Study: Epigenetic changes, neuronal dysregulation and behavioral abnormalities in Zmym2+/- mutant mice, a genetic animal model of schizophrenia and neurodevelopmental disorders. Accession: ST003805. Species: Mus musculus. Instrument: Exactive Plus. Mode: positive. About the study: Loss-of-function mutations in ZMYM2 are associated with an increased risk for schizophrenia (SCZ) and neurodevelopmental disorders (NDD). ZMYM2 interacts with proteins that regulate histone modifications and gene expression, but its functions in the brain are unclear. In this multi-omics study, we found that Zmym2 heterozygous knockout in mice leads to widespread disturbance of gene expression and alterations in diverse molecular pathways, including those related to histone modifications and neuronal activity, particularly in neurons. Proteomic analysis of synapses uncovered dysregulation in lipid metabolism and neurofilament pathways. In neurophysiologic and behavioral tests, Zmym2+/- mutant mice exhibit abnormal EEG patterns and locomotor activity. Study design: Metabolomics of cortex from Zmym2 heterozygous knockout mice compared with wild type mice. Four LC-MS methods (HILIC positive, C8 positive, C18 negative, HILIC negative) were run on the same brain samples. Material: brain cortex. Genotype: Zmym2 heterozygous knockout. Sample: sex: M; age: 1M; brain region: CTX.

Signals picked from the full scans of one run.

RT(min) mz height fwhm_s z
6.70 655.384 4.0e5 11 1
6.71 628.195 3.9e5 4 1
6.71 492.405 1.9e5 11 1
6.73 458.275 4.0e5 12 -
6.73 771.576 1.1e5 9 1
6.73 652.553 8.3e4 24 -
6.74 275.164 3.3e5 9 -
6.74 444.307 8.8e4 11 -
6.75 568.193 1.8e5 3 1
6.75 552.484 8.2e4 3 -
6.76 606.469 1.4e5 6 2
6.76 459.269 1.1e5 9 -
6.77 843.649 9.3e4 3 1
6.77 425.340 6.2e5 4 1
6.78 508.459 8.5e4 4 -
6.78 444.405 1.9e5 15 -
6.78 638.423 1.5e5 4 1
6.78 385.347 2.0e5 4 1
6.78 464.432 1.1e5 4 -
6.79 420.405 1.2e5 3 -
6.81 430.390 2.1e5 11 1
6.81 400.353 1.1e5 9 -
6.84 580.435 2.3e5 3 1
6.85 385.332 2.2e5 7 1
6.85 409.368 1.2e5 8 -
6.86 463.377 1.7e5 7 -
6.86 489.314 1.8e5 3 1
6.91 652.438 3.6e5 3 1
6.91 399.362 2.0e5 4 1
6.91 512.505 7.5e5 4 1
6.91 416.389 8.8e4 4 1
6.95 455.314 4.8e5 13 1
6.95 464.374 2.0e5 15 -
6.96 635.490 1.4e5 7 1
6.97 423.346 1.7e5 6 1
6.97 568.494 1.4e5 60 -
6.98 635.992 1.0e5 8 -
6.99 399.348 4.6e5 5 1
6.99 425.400 9.6e4 11 -
7.00 449.399 9.6e4 6 -
7.01 488.396 2.7e5 3 1
7.01 498.452 1.4e5 9 1
7.01 467.410 2.6e5 5 1
7.01 381.337 9.4e4 9 -
7.02 236.082 8.1e4 13 -
7.02 493.351 1.2e5 4 1
7.03 367.337 3.4e5 2 1
7.03 539.468 1.0e5 9 -
7.03 405.314 1.0e5 3 -
7.03 458.421 2.2e5 10 1
7.03 236.060 8.5e4 33 -
7.06 236.084 8.1e4 32 -
7.11 405.314 1.4e5 3 1
7.11 383.332 6.3e5 4 1
7.11 446.421 8.5e4 5 -
7.12 437.361 5.3e5 6 1
7.12 405.334 1.1e5 7 1
7.13 383.352 3.9e5 6 1
7.13 395.351 1.2e5 5 -
7.14 400.379 1.5e5 7 1
7.15 340.358 7.5e5 3 1
7.15 371.400 9.1e4 3 -
7.15 664.511 1.3e5 8 2
7.15 955.571 8.9e4 3 1
7.16 362.340 2.0e5 3 1
7.16 939.597 1.2e5 3 1
7.17 934.642 1.5e5 3 1
7.23 503.302 1.7e5 10 -
7.23 479.372 1.3e5 8 -
7.24 463.377 2.9e5 8 -
7.24 498.347 1.5e5 12 1
7.25 366.374 5.9e5 4 1
7.25 388.356 2.4e5 3 1
7.25 367.337 1.6e5 3 1
7.25 426.394 1.1e5 7 -
7.25 397.416 9.7e4 4 1
7.26 439.356 1.4e5 4 1
7.26 270.978 1.0e5 49 -
7.27 236.084 7.7e4 11 -
7.28 385.347 5.6e5 4 1
7.28 407.329 1.5e5 3 1
7.31 432.406 2.6e5 4 1
7.31 453.335 1.3e5 3 1
7.32 415.379 2.7e5 3 -
7.32 446.422 8.6e4 3 1
7.32 650.444 9.0e4 3 1
7.33 693.532 1.1e5 8 2
7.35 449.361 2.1e5 4 -
7.35 428.383 8.2e4 3 -
7.36 429.373 9.4e4 3 -
7.38 485.304 1.1e5 4 1
7.38 478.390 3.5e5 4 1
7.38 505.401 7.5e4 3 -
7.40 445.311 1.2e5 3 1
7.40 394.295 1.0e5 70 -
7.40 467.293 1.1e5 4 1
7.43 494.567 1.2e5 5 1
7.44 236.059 7.7e4 16 -
7.44 236.084 7.6e4 5 -
7.45 226.952 8.8e4 65 -
7.45 243.942 7.7e4 50 -
7.46 540.536 6.8e5 6 1
7.47 524.546 1.1e5 54 -
7.47 702.215 3.1e5 3 1
7.47 461.362 1.5e5 14 1
7.47 462.147 1.4e5 5 -
7.47 561.450 8.4e4 11 -
7.48 397.368 3.2e5 10 1
7.48 542.479 2.5e5 8 1
7.48 441.395 2.4e5 8 -
7.48 437.400 2.3e5 8 1
7.48 584.490 1.7e5 10 -
7.48 498.415 1.5e5 20 -
7.48 414.395 1.4e5 3 -
7.48 668.547 1.4e5 12 1
7.48 798.566 1.4e5 3 1
7.48 654.532 1.3e5 8 -
7.48 792.576 1.2e5 4 -
7.48 327.290 1.2e5 11 -
7.48 479.410 1.1e5 10 -
7.48 491.446 1.1e5 7 -
7.48 470.384 1.0e5 28 -
7.48 547.435 9.8e4 11 -
7.48 432.886 9.5e4 13 -
7.48 624.557 9.3e4 24 -
7.48 486.380 9.3e4 11 -
7.48 397.347 9.0e4 2 -
7.48 339.290 8.9e4 10 -
7.48 556.423 8.1e4 12 -
7.48 670.562 7.8e4 9 -
7.48 535.436 7.7e4 11 -
7.48 521.420 7.7e4 11 -
7.48 726.589 7.6e4 10 -
7.48 405.373 7.6e4 11 -
7.48 609.510 7.6e4 8 -
7.48 472.437 4.1e5 7 1
7.48 425.363 2.5e5 19 -
7.48 553.483 2.3e5 7 -
7.48 556.494 2.2e5 10 1
7.48 439.379 2.1e5 11 -
7.48 453.394 2.0e5 8 -
7.48 481.426 1.9e5 9 -
7.48 500.432 1.6e5 10 -
7.48 836.545 1.5e5 8 -
7.48 696.578 1.4e5 9 1
7.48 637.306 1.4e5 11 -
7.48 419.388 1.3e5 3 -
7.48 483.442 1.2e5 7 -
7.48 610.541 1.2e5 18 -
7.48 523.437 1.2e5 8 -
7.48 343.285 1.2e5 8 -
7.48 421.368 1.1e5 12 -
7.48 724.610 1.0e5 11 -
7.48 509.421 1.0e5 10 -
7.48 399.311 1.0e5 7 -
7.48 467.373 9.9e4 10 -
7.48 355.285 9.8e4 13 -
7.48 481.389 9.8e4 10 -
7.48 642.532 9.4e4 8 -
7.48 518.406 9.2e4 7 -
7.48 395.316 9.0e4 11 -
7.48 666.568 8.8e4 13 -
7.48 546.437 8.7e4 6 -
7.48 449.399 8.6e4 10 -
7.48 570.438 8.5e4 10 -
7.48 553.447 7.9e4 9 -
7.48 577.483 7.7e4 10 -
7.48 496.445 7.6e4 10 -
7.48 608.466 7.7e5 3 1
7.48 525.452 2.3e5 8 -
7.48 776.581 2.0e5 6 1
7.48 626.536 2.0e5 11 1
7.48 570.475 1.6e5 10 -
7.48 528.463 1.6e5 10 -
7.48 640.516 1.4e5 9 -
7.48 314.278 1.4e5 11 -
7.48 760.586 1.4e5 2 1
7.48 435.346 1.3e5 12 -
7.48 444.369 1.3e5 9 1
7.48 612.485 1.1e5 9 -
7.48 388.343 1.1e5 11 -
7.48 521.457 1.1e5 9 -
7.48 535.473 1.1e5 8 -
7.48 738.625 9.8e4 11 -
7.48 423.384 9.6e4 8 -
7.48 565.483 9.4e4 10 -
7.48 641.556 9.2e4 9 -
7.48 525.416 9.2e4 7 -
7.48 740.604 8.5e4 10 -
7.48 670.527 8.2e4 8 -
7.48 698.558 8.1e4 10 -
7.48 734.571 8.0e4 1 -
7.48 586.469 7.7e4 9 -
7.48 593.478 7.6e4 3 -
7.49 821.697 4.4e5 5 -
7.49 376.342 3.3e5 9 1
7.49 477.393 1.8e5 9 -
7.49 469.426 1.7e5 7 -
7.49 332.288 1.5e5 10 -
7.49 537.453 1.2e5 7 -
7.49 454.355 1.2e5 5 -
7.49 598.469 1.2e5 9 -
7.49 413.327 1.1e5 7 -
7.49 537.489 8.9e4 8 -
7.49 370.375 8.9e4 4 -
7.49 281.248 8.6e4 11 -
7.49 593.515 8.5e4 9 -
7.49 404.389 3.5e5 4 1
7.49 985.869 1.1e5 3 -
7.49 837.548 8.4e4 10 -
7.49 374.327 8.4e4 11 -
7.49 539.432 8.0e4 9 -
7.49 299.273 8.0e4 3 -
7.49 341.129 7.8e4 11 -
7.50 552.197 1.7e5 4 1
7.50 477.431 1.1e5 10 -
7.50 452.355 9.2e4 4 -
7.50 391.358 8.2e4 13 -
7.50 243.211 4.2e5 4 1
7.50 822.700 4.0e5 4 1
7.50 453.351 3.9e5 5 -
7.50 792.692 3.1e5 3 2
7.50 986.371 2.7e5 2 1
7.50 257.227 2.2e5 4 -
7.50 401.378 2.0e5 5 -
7.50 386.378 2.0e5 4 -
7.50 259.242 1.7e5 4 -
7.50 599.509 1.6e5 5 2
7.50 820.700 1.5e5 5 -
7.50 986.872 1.4e5 3 2
7.50 523.473 1.4e5 11 -
7.50 233.226 1.4e5 4 -
7.50 229.195 1.3e5 3 -
7.50 285.258 1.2e5 4 -
7.50 273.258 1.2e5 3 -
7.50 379.321 1.2e5 8 -
7.50 313.288 1.1e5 4 -
7.50 247.242 1.1e5 4 -
7.50 581.479 1.0e5 9 -
7.50 585.493 9.5e4 9 -
7.50 520.332 8.9e4 2 -
7.50 459.424 7.9e4 14 -
7.50 245.227 7.6e4 3 -
7.51 287.273 1.2e5 3 -
7.51 567.464 1.0e5 6 -
7.51 579.499 7.9e4 10 -
7.51 365.106 7.8e4 14 -
7.51 387.362 3.6e5 4 1
7.51 455.374 1.5e5 8 -
7.51 430.889 1.1e5 14 -
7.51 551.468 1.0e5 10 -
7.51 511.400 8.1e4 8 -
7.52 495.442 2.3e5 12 -
7.52 385.332 2.2e5 10 -
7.52 500.395 1.2e5 10 -
7.52 867.704 1.1e5 2 -
7.52 696.542 8.0e4 10 -
7.52 549.452 7.5e4 11 -
7.52 393.337 1.3e5 8 -
7.52 542.407 7.8e4 7 -
7.52 341.305 5.0e5 10 -
7.52 469.390 1.8e5 7 -
7.52 435.384 1.1e5 10 -
7.52 495.405 1.0e5 11 -
7.52 381.337 9.9e4 10 -
7.52 684.577 8.9e4 7 -
7.52 571.513 7.8e4 11 -
7.53 454.425 8.8e4 7 -
7.53 280.103 1.2e5 8 -
7.54 505.291 2.9e5 3 1
7.54 509.458 2.4e5 10 1
7.54 539.468 2.2e5 8 -
7.54 357.301 1.5e5 8 -
7.54 302.269 1.5e5 16 -
7.54 596.526 1.4e5 17 -
7.54 556.459 1.4e5 10 -
7.54 514.448 1.4e5 10 -
7.54 486.416 1.2e5 10 -
7.54 500.468 9.8e4 18 -
7.54 493.426 9.7e4 9 -
7.54 430.353 9.7e4 10 -
7.54 808.550 9.6e4 5 -
7.54 722.555 9.6e4 9 2
7.54 584.454 9.6e4 10 -
7.54 439.415 9.3e4 8 -
7.54 463.415 8.8e4 8 -
7.54 540.499 8.7e4 34 -
7.54 712.573 8.7e4 9 -
7.54 445.408 8.3e4 14 -
7.54 668.511 7.6e4 10 -
7.54 413.363 5.0e5 8 1
7.54 430.390 2.7e5 9 1
7.54 567.499 2.2e5 10 -
7.54 570.510 2.1e5 11 -
7.54 598.505 2.0e5 10 -
7.54 612.521 1.9e5 11 1
7.54 467.410 1.8e5 11 -
7.54 483.405 1.6e5 8 -
7.54 654.567 1.6e5 10 -
7.54 397.332 1.6e5 16 -
7.54 416.374 1.6e5 9 -
7.54 528.427 1.3e5 10 -
7.54 472.401 1.2e5 8 -
7.54 710.594 1.2e5 10 -
7.54 458.385 1.1e5 10 -
7.54 342.309 1.1e5 10 -
7.54 682.597 9.0e4 12 -
7.54 628.516 8.8e4 9 -
7.54 299.258 8.7e4 12 -
7.54 654.496 7.9e4 10 -
7.54 549.488 7.6e4 11 -
7.55 399.347 3.0e5 9 -
7.55 383.331 2.8e5 6 1
7.55 385.347 2.6e5 7 1
7.55 497.421 1.9e5 8 -
7.55 640.552 1.9e5 10 -
7.55 542.443 1.7e5 11 -
7.55 514.411 1.4e5 9 -
7.55 512.468 1.3e5 13 -
7.55 383.316 1.3e5 12 -
7.55 668.582 1.3e5 10 1
7.55 626.500 1.2e5 6 -
7.55 507.442 1.1e5 9 -
7.55 540.427 9.1e4 10 -
7.55 330.301 7.7e4 26 -
7.55 467.447 7.6e4 6 -
7.55 511.437 1.8e5 9 -
7.55 584.526 1.5e5 10 1
7.55 441.358 1.5e5 9 -
7.55 367.337 8.8e4 9 -
7.55 329.269 8.2e4 11 -
7.55 656.547 8.0e4 9 -
7.55 472.364 7.9e4 10 -
7.56 455.410 1.9e5 8 -
7.56 582.510 1.5e5 17 -
7.56 568.458 9.8e4 14 1
7.56 427.343 1.3e5 8 -
7.56 581.515 1.3e5 9 -
7.57 682.563 1.3e5 11 -
7.57 453.430 1.0e5 13 -
7.57 750.564 8.6e4 3 -
7.57 401.342 7.8e4 14 -
7.57 554.393 1.9e5 4 -
7.57 234.951 1.0e5 47 -
7.58 562.451 1.3e5 5 -
7.58 282.280 8.2e4 45 -
7.58 505.387 7.6e4 13 -
7.59 553.391 4.7e5 8 -
7.59 657.236 3.3e5 5 1
7.59 642.211 1.3e5 4 1
7.59 442.405 1.4e5 3 -
7.60 918.487 2.1e5 4 2
7.60 517.430 1.6e5 5 -
7.60 940.468 1.1e5 5 -
7.60 568.530 7.8e4 7 -
7.60 407.352 1.1e5 13 -
7.60 521.382 1.0e5 6 -
7.60 288.922 9.4e4 48 -
7.60 243.942 7.7e4 44 -
7.61 516.427 5.1e5 3 -
7.61 940.970 1.4e5 3 -
7.61 547.403 1.3e5 4 -
7.61 302.938 1.1e5 48 -
7.61 575.466 8.4e4 18 -
7.62 526.483 1.0e5 18 -
7.62 578.446 2.4e5 3 1
7.62 399.384 8.7e4 3 -
7.63 569.385 7.1e5 5 1
7.63 446.421 1.4e5 4 1
7.63 429.395 9.8e4 3 -
7.63 451.377 3.0e5 5 -
7.64 449.361 2.6e5 6 -
7.64 444.405 2.3e5 14 -
7.64 491.408 1.8e5 7 -
7.64 449.376 7.9e4 3 -
7.65 427.379 6.4e5 7 1
7.65 486.453 2.8e5 7 1
7.65 409.383 1.6e5 3 1
7.65 452.380 1.0e5 4 -
7.65 444.421 7.9e4 3 -
7.66 456.404 1.7e5 6 1
7.68 238.068 5.5e5 44 -
7.68 385.274 6.8e5 3 1
7.68 889.501 4.2e5 3 1
7.69 867.519 2.4e5 3 1
7.69 849.508 1.1e5 3 1
7.69 751.572 9.7e4 7 2
7.69 911.482 1.0e5 3 1
7.70 451.362 2.0e5 56 -
7.70 379.249 1.9e5 4 1
7.71 360.324 3.0e5 43 -
7.71 411.275 1.2e5 3 -
7.71 236.059 8.9e4 15 -
7.72 694.525 8.5e4 4 -
7.73 640.588 9.5e4 4 1
7.73 239.071 7.6e4 43 -
7.73 652.516 3.4e5 5 1
7.73 451.149 7.8e4 42 -
7.74 860.545 2.4e5 3 1
7.74 361.274 7.9e4 3 -
